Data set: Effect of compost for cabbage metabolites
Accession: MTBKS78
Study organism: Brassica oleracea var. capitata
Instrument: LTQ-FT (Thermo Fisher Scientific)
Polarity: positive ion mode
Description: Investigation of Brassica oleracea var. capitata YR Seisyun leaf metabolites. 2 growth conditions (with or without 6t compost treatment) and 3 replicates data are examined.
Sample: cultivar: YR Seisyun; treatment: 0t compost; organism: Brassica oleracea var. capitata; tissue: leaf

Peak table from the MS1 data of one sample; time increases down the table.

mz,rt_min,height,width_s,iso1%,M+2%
202.089,21.16,6.1e4,11,-,-
737.228,21.30,4.8e4,8,-,-
235.180,21.52,3.1e5,32,24,-
348.166,21.63,1.1e5,7,-,-
379.038,21.74,7.1e4,228,-,-
469.353,21.88,5.1e4,85,-,-
235.180,22.22,3.3e5,43,-,-
164.020,22.26,1.6e5,12,-,-
235.176,22.29,5.8e4,43,-,-
470.108,22.34,5.6e4,17,-,-
697.233,22.48,7.7e4,8,-,-
236.184,22.54,8.3e4,55,-,-
496.131,22.70,9.1e5,9,22,12
235.180,22.72,3.4e5,35,-,-
469.120,22.72,2.0e5,9,33,-
379.038,22.84,6.4e4,33,-,-
323.121,22.92,2.4e5,15,22,7
306.097,22.96,1.2e6,12,17,1
323.123,22.96,1.2e6,13,19,1
628.213,22.96,9.2e5,12,30,4
611.187,22.96,5.9e5,10,45,6
306.094,22.96,1.9e5,12,18,6
914.370,22.96,1.8e5,15,51,18
323.117,22.96,1.7e5,15,16,-
306.091,22.96,1.5e5,12,18,-
643.213,22.98,5.3e4,11,-,-
394.113,22.98,5.0e4,11,-,-
320.112,23.09,1.1e5,18,19,-
235.180,23.11,3.4e5,32,-,-
494.116,23.11,1.3e5,9,30,-
355.150,23.11,7.4e4,13,15,-
469.353,23.24,5.6e4,49,-,-
236.184,23.27,6.6e4,7,-,-
531.170,23.30,1.6e6,10,24,2
772.265,23.30,6.2e5,12,40,10
772.250,23.30,1.1e5,12,36,-
772.227,23.30,1.0e5,12,33,-
1061.334,23.30,8.0e4,7,58,-
1285.401,23.30,5.8e4,8,-,-
236.184,23.33,8.0e4,67,-,-
